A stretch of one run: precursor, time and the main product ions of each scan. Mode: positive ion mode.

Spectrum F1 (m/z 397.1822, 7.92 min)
Product m/z	Relative intensity
121.0622	110
123.0416	614
123.0802	47
125.0206	58
137.0574	257
153.0525	56
163.0720	52
177.0878	102
179.0674	144
179.1037	47
181.0829	117
193.0838	332
195.0979	76
207.0993	238
209.0785	1000
211.0937	61
221.1156	49
223.0941	94
225.0727	86
235.1293	78
237.1101	548
239.0885	67
249.1095	59
253.1044	61
253.1412	53
267.1206	327
279.1196	54
283.1146	61
309.1327	51
309.1652	58
311.1451	60
323.1454	103
339.1393	51
365.1554	92
379.3134	80
397.1810	995

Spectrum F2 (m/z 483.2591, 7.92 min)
Product m/z	Relative intensity
121.0623	187
123.0417	1000
137.0574	347
138.0653	60
163.0730	63
165.0522	115
177.0888	168
179.0678	188
179.1046	71
181.0833	342
193.0843	221
195.0996	352
197.0787	96
209.0790	85
209.1149	79
219.0991	92
221.1150	74
223.0942	163
235.1308	176
237.1098	706
239.0901	60
251.1258	181
253.1055	162
267.1207	61
277.1412	78
279.1194	78
295.1168	85
295.1516	458
311.1457	125
311.1827	69
335.1808	60
351.1761	56
353.1946	113
365.1916	72
409.2199	103
483.2577	764

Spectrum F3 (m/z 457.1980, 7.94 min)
Product m/z	Relative intensity
109.1014	45
121.0623	189
123.0417	1000
123.0799	49
125.0209	63
137.0574	690
164.0809	37
165.0523	102
177.0892	75
179.0677	156
179.1052	35
181.0831	160
184.9787	40
193.0827	165
195.0994	131
197.0785	215
209.0787	74
211.0943	68
221.1150	46
223.0943	60
235.1303	96
237.1104	170
239.0883	39
251.1270	59
253.1050	121
253.1388	42
267.1205	111
267.1578	37
295.1519	99
309.1302	52
309.1653	43
311.1464	43
327.1417	108
369.1896	40
399.1017	36
457.1931	56

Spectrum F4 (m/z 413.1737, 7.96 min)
Product m/z	Relative intensity
109.1014	48
111.0051	53
121.0623	195
123.0417	1000
123.0804	73
125.0207	73
137.0575	406
163.0727	105
179.0683	175
181.0832	109
193.0832	175
195.0994	70
197.0787	114
209.0785	758
221.1147	55
223.0945	455
225.0735	108
227.0874	58
237.1098	151
239.0912	56
251.0895	185
251.1260	52
253.1049	157
253.1418	72
265.1045	81
267.1206	86
269.1352	55
281.1346	70
283.1150	312
324.9684	49
325.1618	125
339.1420	104
413.1709	471

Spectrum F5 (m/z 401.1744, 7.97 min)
Product m/z	Relative intensity
97.0650	55
99.0447	33
113.0595	38
121.0624	96
123.0417	1000
125.0211	140
137.0574	539
139.0735	70
164.0804	33
165.0523	105
179.0686	203
181.0835	127
193.0833	81
195.0989	86
197.0786	425
197.1140	42
211.0941	241
213.1088	41
235.1313	35
237.1100	99
238.8557	34
239.0890	54
251.1263	32
253.1058	164
253.1401	76
255.1212	43
271.1149	233
295.1515	51
312.2997	196
327.1413	93
401.1710	342

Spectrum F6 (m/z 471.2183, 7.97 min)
Product m/z	Relative intensity
83.0435	47
86.9910	55
95.9074	55
97.0646	73
121.0626	150
123.0417	1000
128.9690	54
137.0578	303
179.0680	135
181.0831	337
193.0840	371
195.1000	136
197.0786	266
207.0988	164
209.0785	628
211.0940	95
223.0936	166
229.2432	59
235.0919	68
237.1102	281
251.0897	77
251.1258	243
253.1039	71
267.1209	302
281.1358	152
283.1154	356
291.9747	70
311.1469	241
323.1462	102
341.1560	114
397.1856	105
471.2155	786

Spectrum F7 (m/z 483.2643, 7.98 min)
Product m/z	Relative intensity
97.0650	67
121.0623	133
123.0417	1000
137.0573	354
139.0726	53
151.0727	93
163.0741	108
165.0527	74
177.0885	147
179.0681	285
179.1046	96
181.0833	377
193.0832	225
195.0995	275
197.0783	108
209.0793	90
221.1151	139
223.0943	175
235.1315	172
237.1102	544
251.1251	240
253.1046	129
253.1408	62
277.1408	58
291.1567	60
293.1365	108
293.1706	58
295.1171	83
295.1518	362
309.1682	129
311.1477	136
351.1779	59
353.1936	127
365.1938	71
390.2248	54
409.2181	103

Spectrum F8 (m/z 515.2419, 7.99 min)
Product m/z	Relative intensity
90.9764	40
95.0850	38
117.0623	39
121.0623	68
123.0417	1000
137.0573	459
139.0721	69
153.0520	47
155.0684	42
156.1674	40
158.9648	64
163.0727	73
165.0519	88
175.0336	122
179.0678	200
181.0836	243
183.0629	37
193.0839	184
195.0997	201
197.0778	229
211.0946	108
221.0774	41
223.0942	60
235.1297	53
237.1100	414
251.1242	60
253.1051	120
253.1438	40
255.1203	78
293.1360	84
295.1158	79
295.1497	69
311.1465	143
325.1617	115
385.1835	122
515.2411	210

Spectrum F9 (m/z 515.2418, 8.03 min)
Product m/z	Relative intensity
90.9766	78
121.0625	131
123.0418	1000
137.0576	468
151.0741	63
164.0809	49
164.9826	51
165.0526	107
175.0345	168
177.0889	126
179.0679	200
181.0836	241
193.0837	175
195.0992	176
197.0786	346
207.0990	57
209.0792	86
211.0944	121
223.0933	61
226.9520	72
235.1314	65
237.1099	411
251.1268	83
253.1045	193
255.1193	88
267.1212	108
271.1149	65
293.1357	81
295.1521	113
311.1468	117
325.1605	141
325.1957	63
353.1916	51
354.0674	50
385.1842	130
515.2365	267

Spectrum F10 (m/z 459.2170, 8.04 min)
Product m/z	Relative intensity
80.0237	45
95.0855	48
97.0648	74
121.0624	61
123.0417	1000
137.0576	434
138.0653	52
151.0735	61
163.0725	43
165.0522	132
177.0891	78
179.0685	222
181.0836	214
183.0631	109
193.0836	177
195.0993	126
197.0783	482
211.0936	182
223.0958	68
235.1314	65
237.1102	351
239.0885	70
251.1262	155
253.1040	82
253.1403	47
255.1209	155
269.1372	70
271.1156	130
279.1214	47
284.3293	44
295.1544	67
311.1461	184
325.1604	52
329.1558	77
385.1833	127
459.2173	551

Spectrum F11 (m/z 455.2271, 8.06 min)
Product m/z	Relative intensity
80.9480	74
82.9450	242
90.9768	321
107.9671	64
121.0626	121
123.0417	728
137.0572	174
151.0729	92
158.9647	117
177.0886	65
179.0679	110
179.1043	95
181.0835	181
193.0832	312
195.0988	164
197.0792	117
207.0981	64
207.7890	65
209.0783	439
218.9198	64
223.0956	142
235.1301	123
237.1099	297
239.0893	74
251.0876	77
251.1250	200
253.1035	99
267.1201	347
283.1150	69
293.1351	71
295.1523	285
307.1498	63
311.1476	79
325.1625	196
381.1861	67
455.2321	1000

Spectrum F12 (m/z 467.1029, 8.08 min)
Product m/z	Relative intensity
112.9269	49
121.0627	48
123.0416	209
157.0932	49
179.0685	70
221.1146	93
223.0963	77
235.1304	70
237.1091	151
295.1504	139
302.3643	61
403.3751	57
436.9568	58
467.1022	1000

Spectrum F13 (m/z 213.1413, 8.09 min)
Product m/z	Relative intensity
113.0166	14
129.0479	172
131.0272	46
145.0429	272
147.0220	22
179.1000	57
195.0954	9
195.1313	180
197.1106	89
213.1418	1000

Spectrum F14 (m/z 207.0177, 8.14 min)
Product m/z	Relative intensity
115.9641	1000
116.9719	48
133.9747	311
156.9910	69
165.1137	94
165.9909	95
184.0016	157

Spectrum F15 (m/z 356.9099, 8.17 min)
Product m/z	Relative intensity
90.9767	1000
220.9347	746
288.9223	326

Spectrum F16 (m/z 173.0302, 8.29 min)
Product m/z	Relative intensity
99.0033	87
122.0193	532
132.0036	188
149.9405	68
150.0143	1000

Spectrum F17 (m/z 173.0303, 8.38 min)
Product m/z	Relative intensity
90.9033	39
99.0033	82
122.0193	528
131.9299	42
132.0036	183
149.9405	108
150.0143	1000

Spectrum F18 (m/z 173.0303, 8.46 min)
Product m/z	Relative intensity
90.9033	63
99.0032	86
122.0193	523
131.9298	54
132.0036	194
149.9405	161
150.0143	1000

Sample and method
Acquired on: Q Exactive
Study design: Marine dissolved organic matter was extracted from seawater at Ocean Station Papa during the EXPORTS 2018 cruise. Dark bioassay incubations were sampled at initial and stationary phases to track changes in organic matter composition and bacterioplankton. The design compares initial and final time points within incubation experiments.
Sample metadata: run type: blank
Project: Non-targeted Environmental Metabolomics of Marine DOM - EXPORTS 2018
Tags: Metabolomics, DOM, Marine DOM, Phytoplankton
